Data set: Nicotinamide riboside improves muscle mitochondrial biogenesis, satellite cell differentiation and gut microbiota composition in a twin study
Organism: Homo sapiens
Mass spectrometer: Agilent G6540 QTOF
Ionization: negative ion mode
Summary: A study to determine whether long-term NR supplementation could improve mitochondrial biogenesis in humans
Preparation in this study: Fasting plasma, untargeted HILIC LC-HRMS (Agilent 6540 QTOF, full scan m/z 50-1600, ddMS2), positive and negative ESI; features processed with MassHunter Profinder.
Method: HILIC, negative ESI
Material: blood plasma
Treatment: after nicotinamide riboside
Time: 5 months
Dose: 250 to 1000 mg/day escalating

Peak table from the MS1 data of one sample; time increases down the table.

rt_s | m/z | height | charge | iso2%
5 | 292.989 | 8.8e2 | - | -
5 | 801.005 | 9.4e2 | - | -
6 | 688.994 | 1.1e3 | - | -
6 | 649.006 | 8.9e2 | - | -
7 | 448.993 | 9.4e2 | - | -
7 | 714.991 | 7.9e2 | - | -
7 | 854.994 | 7.5e2 | - | -
7 | 903.014 | 7.5e2 | - | -
7 | 567.000 | 1.1e3 | - | -
8 | 384.991 | 1.1e3 | - | -
8 | 599.003 | 1.0e3 | - | -
8 | 831.000 | 7.9e2 | - | -
9 | 442.994 | 9.4e2 | - | -
9 | 859.011 | 9.3e2 | - | -
10 | 474.999 | 9.3e2 | - | -
10 | 515.006 | 9.2e2 | - | -
10 | 533.002 | 9.2e2 | - | -
10 | 813.000 | 7.7e2 | - | -
10 | 499.003 | 1.0e3 | - | -
10 | 380.990 | 8.5e2 | - | -
11 | 685.008 | 1.0e3 | - | -
11 | 700.998 | 9.6e2 | - | -
11 | 689.000 | 9.0e2 | - | -
11 | 794.990 | 8.5e2 | - | -
11 | 818.997 | 8.2e2 | - | -
11 | 885.013 | 8.1e2 | - | -
12 | 444.995 | 1.1e3 | - | -
12 | 608.996 | 1.0e3 | - | -
12 | 521.000 | 9.7e2 | - | -
12 | 855.010 | 8.2e2 | - | -
12 | 835.017 | 7.9e2 | - | -
12 | 482.998 | 1.1e3 | - | -
12 | 504.996 | 1.0e3 | - | -
12 | 590.995 | 9.2e2 | - | -
12 | 536.996 | 9.0e2 | - | -
12 | 728.998 | 8.0e2 | - | -
12 | 877.001 | 7.6e2 | - | -
13 | 404.996 | 1.1e3 | - | -
13 | 560.994 | 1.0e3 | - | -
13 | 465.004 | 9.2e2 | - | -
13 | 292.993 | 9.0e2 | - | -
13 | 291.006 | 8.8e2 | - | -
13 | 511.004 | 1.1e3 | - | -
13 | 576.990 | 9.0e2 | - | -
13 | 799.007 | 8.5e2 | - | -
13 | 659.006 | 8.5e2 | - | -
13 | 805.011 | 8.5e2 | - | -
13 | 791.008 | 8.3e2 | - | -
14 | 901.009 | 7.6e2 | - | -
15 | 715.007 | 9.2e2 | - | -
15 | 710.999 | 9.0e2 | - | -
15 | 759.001 | 8.2e2 | - | -
15 | 901.015 | 8.0e2 | - | -
15 | 761.007 | 7.7e2 | - | -
15 | 470.992 | 1.1e3 | - | -
15 | 410.995 | 9.6e2 | - | -
15 | 887.012 | 9.1e2 | - | -
15 | 1009.006 | 7.5e2 | - | -
16 | 534.992 | 1.1e3 | - | -
16 | 306.996 | 1.1e3 | - | -
16 | 446.997 | 1.0e3 | - | -
16 | 463.002 | 9.3e2 | - | -
16 | 380.998 | 8.7e2 | - | -
16 | 321.000 | 8.6e2 | - | -
16 | 783.005 | 8.4e2 | - | -
16 | 721.006 | 1.1e3 | - | -
16 | 582.993 | 1.1e3 | - | -
16 | 352.985 | 9.1e2 | - | -
16 | 684.995 | 8.6e2 | - | -
16 | 216.993 | 7.5e2 | - | -
17 | 743.013 | 8.2e2 | - | -
17 | 823.005 | 8.1e2 | - | -
17 | 903.003 | 7.7e2 | - | -
18 | 590.993 | 9.6e2 | - | -
18 | 254.989 | 8.3e2 | - | -
18 | 410.990 | 8.0e2 | - | -
18 | 843.009 | 7.9e2 | - | -
18 | 438.995 | 1.0e3 | - | -
18 | 364.986 | 1.0e3 | - | -
18 | 401.000 | 1.0e3 | - | -
18 | 262.997 | 9.3e2 | - | -
18 | 346.993 | 9.2e2 | - | -
18 | 689.004 | 9.1e2 | - | -
18 | 667.005 | 8.8e2 | - | -
18 | 365.001 | 8.5e2 | - | -
18 | 692.998 | 8.4e2 | - | -
19 | 423.003 | 9.8e2 | - | -
19 | 516.992 | 9.5e2 | - | -
19 | 711.012 | 9.2e2 | - | -
19 | 247.000 | 9.2e2 | - | -
19 | 460.993 | 8.1e2 | - | -
19 | 448.995 | 1.1e3 | - | -
19 | 280.989 | 9.6e2 | - | -
19 | 619.000 | 8.8e2 | - | -
19 | 342.999 | 8.3e2 | - | -
19 | 833.006 | 8.2e2 | - | -
19 | 719.000 | 7.8e2 | - | -
19 | 847.002 | 7.8e2 | - | -
19 | 995.015 | 7.6e2 | - | -
21 | 286.977 | 8.5e2 | - | -
21 | 320.996 | 8.1e2 | - | -
21 | 790.997 | 7.8e2 | - | -
21 | 537.004 | 1.1e3 | - | -
21 | 404.995 | 1.0e3 | - | -
21 | 775.002 | 9.4e2 | - | -
21 | 378.994 | 8.1e2 | - | -
22 | 410.995 | 1.1e3 | - | -
23 | 544.993 | 7.7e2 | - | -
23 | 246.985 | 8.5e2 | - | -
24 | 482.993 | 1.2e3 | - | -
25 | 292.986 | 8.8e2 | - | -
26 | 923.004 | 7.5e2 | - | -
26 | 811.014 | 1.1e3 | - | -
26 | 831.005 | 1.1e3 | - | -
26 | 364.994 | 1.1e3 | - | -
26 | 688.998 | 1.0e3 | - | -
26 | 769.005 | 9.6e2 | - | -
26 | 360.996 | 9.4e2 | - | -
26 | 883.007 | 9.1e2 | - | -
26 | 903.008 | 8.5e2 | - | -
26 | 925.011 | 8.5e2 | - | -
26 | 212.996 | 7.9e2 | - | -
26 | 975.007 | 7.8e2 | - | -
27 | 751.011 | 1.2e3 | - | -
27 | 719.005 | 1.2e3 | - | -
27 | 693.007 | 1.1e3 | - | -
27 | 685.005 | 1.1e3 | - | -
27 | 411.001 | 1.1e3 | - | -
27 | 697.001 | 1.1e3 | - | -
27 | 715.004 | 1.1e3 | - | -
27 | 767.005 | 1.0e3 | - | -
27 | 272.996 | 1.0e3 | - | -
27 | 761.003 | 1.0e3 | - | -
27 | 222.998 | 1.0e3 | - | -
27 | 298.998 | 9.9e2 | - | -
27 | 721.002 | 9.9e2 | - | -
27 | 723.003 | 9.8e2 | - | -
27 | 699.003 | 9.8e2 | - | -
27 | 839.010 | 9.6e2 | - | -
27 | 228.994 | 9.0e2 | - | -
27 | 906.999 | 8.9e2 | - | -
27 | 875.014 | 8.5e2 | - | -
27 | 915.007 | 8.2e2 | - | -
27 | 881.006 | 7.8e2 | - | -
27 | 983.011 | 7.7e2 | - | -
27 | 525.001 | 1.1e3 | - | -
27 | 749.005 | 1.1e3 | - | -
27 | 224.996 | 1.1e3 | - | -
27 | 647.003 | 1.1e3 | - | -
27 | 795.004 | 1.1e3 | - | -
27 | 885.003 | 1.1e3 | - | -
27 | 461.000 | 1.0e3 | - | -
27 | 783.011 | 1.0e3 | - | -
27 | 779.009 | 1.0e3 | - | -
27 | 747.002 | 1.0e3 | - | -
27 | 823.006 | 1.0e3 | - | -
27 | 803.004 | 9.8e2 | - | -
27 | 813.004 | 9.8e2 | - | -
27 | 835.008 | 9.3e2 | - | -
27 | 899.009 | 9.2e2 | - | -
27 | 755.004 | 9.0e2 | - | -
27 | 847.014 | 8.5e2 | - | -
27 | 1023.016 | 7.8e2 | - | -
27 | 937.006 | 7.7e2 | - | -
27 | 1009.015 | 7.6e2 | - | -
27 | 957.012 | 7.5e2 | - | -
28 | 805.004 | 1.1e3 | - | -
28 | 911.010 | 1.1e3 | - | -
28 | 819.007 | 1.1e3 | - | -
28 | 773.004 | 1.1e3 | - | -
28 | 727.007 | 1.0e3 | - | -
28 | 843.008 | 1.0e3 | - | -
28 | 891.015 | 1.0e3 | - | -
28 | 288.994 | 1.0e3 | - | -
28 | 739.007 | 1.0e3 | - | -
28 | 788.994 | 1.0e3 | - | -
28 | 807.005 | 9.9e2 | - | -
28 | 228.991 | 9.3e2 | - | -
28 | 777.004 | 9.1e2 | - | -
28 | 865.004 | 8.8e2 | - | -
28 | 929.007 | 8.7e2 | - | -
28 | 947.007 | 8.4e2 | - | -
28 | 955.011 | 8.3e2 | - | -
28 | 965.010 | 8.1e2 | - | -
28 | 991.005 | 8.1e2 | - | -
28 | 905.006 | 7.9e2 | - | -
28 | 951.014 | 7.8e2 | - | -
28 | 1035.017 | 7.6e2 | - | -
29 | 669.004 | 1.2e3 | - | -
29 | 208.984 | 1.1e3 | - | -
29 | 815.011 | 1.1e3 | - | -
29 | 799.002 | 1.1e3 | - | -
29 | 857.012 | 1.1e3 | - | -
29 | 671.004 | 1.1e3 | - | -
29 | 845.007 | 1.1e3 | - | -
29 | 877.007 | 1.0e3 | - | -
29 | 791.009 | 1.0e3 | - | -
29 | 895.006 | 9.5e2 | - | -
29 | 873.008 | 9.1e2 | - | -
29 | 771.011 | 9.0e2 | - | -
29 | 919.008 | 9.0e2 | - | -
29 | 310.994 | 9.0e2 | - | -
29 | 701.006 | 9.6e2 | - | -
29 | 360.994 | 9.6e2 | - | -
29 | 861.009 | 9.2e2 | - | -
29 | 901.007 | 9.0e2 | - | -
29 | 790.998 | 8.9e2 | - | -
30 | 797.007 | 9.3e2 | - | -
30 | 851.009 | 8.9e2 | - | -
30 | 825.006 | 8.6e2 | - | -
30 | 933.010 | 8.4e2 | - | -
30 | 1001.018 | 7.5e2 | - | -
30 | 392.990 | 1.1e3 | - | -
31 | 398.993 | 1.1e3 | - | -
31 | 846.999 | 9.0e2 | - | -
31 | 821.002 | 8.9e2 | - | -
31 | 783.001 | 8.5e2 | - | -
31 | 818.994 | 7.6e2 | - | -
31 | 913.012 | 7.5e2 | - | -
32 | 498.997 | 1.1e3 | - | -
32 | 697.010 | 9.7e2 | - | -
32 | 346.992 | 9.6e2 | - | -
32 | 659.003 | 1.1e3 | - | -
32 | 751.007 | 9.3e2 | - | -
32 | 577.005 | 9.1e2 | - | -
32 | 238.996 | 9.0e2 | - | -
32 | 1071.010 | 8.5e2 | - | -
32 | 837.006 | 8.1e2 | - | -
33 | 478.995 | 1.1e3 | - | -
33 | 638.991 | 9.4e2 | - | -
33 | 394.994 | 8.8e2 | - | -
33 | 855.012 | 8.7e2 | - | -
33 | 917.006 | 7.8e2 | - | -
34 | 652.999 | 1.2e3 | - | -
34 | 626.994 | 1.0e3 | - | -
34 | 993.005 | 7.6e2 | - | -
35 | 582.993 | 8.1e2 | - | -
35 | 825.011 | 7.5e2 | - | -
35 | 339.001 | 9.9e2 | - | -
35 | 821.012 | 7.5e2 | - | -
36 | 726.997 | 8.6e2 | - | -
37 | 711.000 | 8.5e2 | - | -
37 | 606.996 | 8.4e2 | - | -
37 | 757.014 | 7.5e2 | - | -
37 | 649.009 | 9.6e2 | - | -
37 | 113.988 | 8.4e2 | - | -
38 | 591.002 | 1.1e3 | - | -
38 | 709.001 | 1.0e3 | - | -
38 | 671.000 | 9.0e2 | - | -
38 | 891.019 | 7.7e2 | - | -
38 | 707.008 | 1.1e3 | - | -
38 | 791.006 | 9.4e2 | - | -
38 | 795.006 | 9.3e2 | - | -
38 | 787.008 | 8.3e2 | - | -
38 | 785.003 | 7.7e2 | - | -
39 | 609.001 | 1.1e3 | - | -
39 | 570.994 | 1.1e3 | - | -
39 | 328.998 | 1.1e3 | - | -
39 | 683.004 | 1.1e3 | - | -
39 | 620.998 | 1.1e3 | - | -
39 | 360.991 | 1.0e3 | - | -
39 | 918.998 | 9.9e2 | - | -
39 | 645.001 | 9.9e2 | - | -
39 | 727.010 | 9.4e2 | - | -
39 | 733.007 | 8.7e2 | - | -
39 | 853.003 | 8.2e2 | - | -
39 | 799.010 | 8.1e2 | - | -
40 | 246.986 | 1.1e3 | - | -
40 | 577.000 | 1.1e3 | - | -
40 | 651.003 | 1.1e3 | - | -
40 | 456.999 | 1.1e3 | - | -
40 | 680.996 | 1.1e3 | - | -
40 | 461.000 | 1.0e3 | - | -
40 | 364.993 | 1.0e3 | - | -
40 | 809.005 | 1.0e3 | - | -
40 | 465.003 | 9.7e2 | - | -
40 | 640.998 | 9.5e2 | - | -
40 | 815.008 | 9.0e2 | - | -
40 | 783.006 | 8.4e2 | - | -
40 | 879.007 | 8.3e2 | - | -
40 | 674.993 | 8.2e2 | - | -
40 | 270.996 | 7.5e2 | - | -
40 | 176.998 | 7.4e2 | - | -
40 | 168.990 | 1.2e3 | - | -
40 | 537.004 | 1.1e3 | - | -
40 | 415.002 | 1.1e3 | - | -
40 | 384.996 | 1.1e3 | - | -
40 | 302.989 | 1.0e3 | - | -
40 | 703.007 | 1.0e3 | - | -
40 | 475.002 | 1.0e3 | - | -
40 | 430.994 | 1.0e3 | - | -
40 | 492.999 | 9.9e2 | - | -
40 | 673.011 | 8.7e2 | - | -
40 | 684.999 | 8.6e2 | - | -
40 | 611.008 | 8.4e2 | - | -
40 | 847.021 | 8.1e2 | - | -
40 | 777.010 | 8.1e2 | - | -
40 | 803.012 | 8.0e2 | - | -
40 | 837.014 | 7.9e2 | - | -
41 | 496.994 | 1.1e3 | - | -
41 | 719.006 | 1.1e3 | - | -
41 | 410.993 | 1.1e3 | - | -
41 | 291.001 | 1.0e3 | - | -
41 | 286.987 | 9.8e2 | - | -
41 | 713.009 | 9.1e2 | - | -
41 | 835.010 | 8.3e2 | - | -
41 | 224.993 | 7.8e2 | - | -
41 | 421.001 | 1.2e3 | - | -
41 | 655.000 | 1.1e3 | - | -
41 | 462.995 | 1.1e3 | - | -
41 | 604.997 | 1.1e3 | - | -
41 | 286.993 | 1.1e3 | - | -
41 | 292.991 | 1.1e3 | - | -
41 | 479.001 | 1.1e3 | - | -
41 | 284.992 | 1.0e3 | - | -
41 | 254.990 | 9.9e2 | - | -
41 | 321.000 | 9.7e2 | - | -
41 | 317.004 | 8.8e2 | - | -
41 | 797.008 | 8.8e2 | - | -
41 | 813.012 | 8.8e2 | - | -
41 | 131.071 | 8.6e2 | - | -
41 | 299.000 | 8.6e2 | - | -
41 | 784.996 | 8.4e2 | - | -
41 | 820.999 | 8.3e2 | - | -
41 | 961.017 | 7.4e2 | - | -
42 | 366.997 | 1.1e3 | - | -
42 | 622.999 | 1.1e3 | - | -
42 | 585.001 | 1.1e3 | - | -
42 | 744.994 | 1.1e3 | - | -
42 | 581.004 | 9.9e2 | - | -
42 | 759.003 | 9.7e2 | - | -
42 | 851.012 | 7.8e2 | - | -
43 | 322.996 | 1.1e3 | - | -
43 | 711.007 | 1.1e3 | - | -
43 | 713.000 | 9.0e2 | - | -
43 | 863.009 | 8.2e2 | - | -
43 | 792.531 | 7.5e2 | - | -
43 | 352.991 | 1.1e3 | - | -
43 | 693.000 | 9.1e2 | - | -
43 | 793.002 | 8.2e2 | - | -
43 | 859.006 | 7.9e2 | - | -
43 | 812.999 | 7.5e2 | - | -
44 | 769.012 | 9.0e2 | - | -
44 | 532.994 | 8.3e2 | - | -
44 | 945.011 | 7.6e2 | - | -
45 | 404.998 | 1.1e3 | - | -
45 | 833.015 | 1.0e3 | - | -
45 | 288.997 | 1.0e3 | - | -
45 | 574.995 | 8.9e2 | - | -
45 | 870.547 | 8.7e2 | - | -
45 | 706.999 | 8.6e2 | - | -
45 | 178.880 | 9.9e2 | - | -
45 | 600.994 | 9.5e2 | - | -
45 | 298.995 | 9.0e2 | - | -
45 | 180.878 | 8.1e2 | - | -
45 | 865.000 | 7.5e2 | - | -
46 | 558.996 | 1.1e3 | - | -
46 | 781.000 | 9.7e2 | - | -
46 | 414.995 | 9.3e2 | - | -
46 | 236.980 | 9.1e2 | - | -
46 | 634.998 | 8.9e2 | - | -
46 | 330.993 | 7.9e2 | - | -
46 | 702.996 | 7.7e2 | - | -
46 | 883.003 | 7.7e2 | - | -
46 | 291.006 | 7.4e2 | - | -
47 | 621.002 | 8.9e2 | - | -
47 | 606.999 | 8.6e2 | - | -
47 | 796.995 | 7.9e2 | - | -
48 | 827.005 | 7.9e2 | - | -
48 | 610.993 | 1.1e3 | - | -
48 | 396.990 | 1.1e3 | - | -
48 | 517.004 | 9.0e2 | - | -
48 | 707.005 | 8.6e2 | - | -
49 | 560.992 | 8.8e2 | - | -
49 | 745.006 | 8.7e2 | - | -
49 | 362.990 | 9.2e2 | - | -
50 | 554.998 | 1.0e3 | - | -
50 | 330.988 | 8.4e2 | - | -
50 | 644.996 | 8.1e2 | - | -
51 | 471.000 | 1.1e3 | - | -
51 | 476.993 | 1.0e3 | - | -
51 | 769.004 | 9.7e2 | - | -
51 | 813.009 | 8.5e2 | - | -
51 | 889.011 | 7.9e2 | - | -
51 | 669.000 | 7.9e2 | - | -
51 | 570.999 | 1.1e3 | - | -
51 | 653.002 | 7.8e2 | - | -
51 | 286.976 | 7.5e2 | - | -
52 | 544.990 | 1.0e3 | - | -
52 | 584.994 | 9.8e2 | - | -
52 | 867.012 | 9.3e2 | - | -
52 | 412.994 | 8.9e2 | - | -
52 | 541.000 | 8.7e2 | - | -
52 | 496.997 | 8.2e2 | - | -
52 | 228.991 | 1.1e3 | - | -
52 | 484.994 | 9.7e2 | - | -
52 | 649.007 | 9.7e2 | - | -
52 | 855.656 | 8.6e2 | - | -
52 | 298.998 | 7.9e2 | - | -
53 | 628.994 | 1.0e3 | - | -
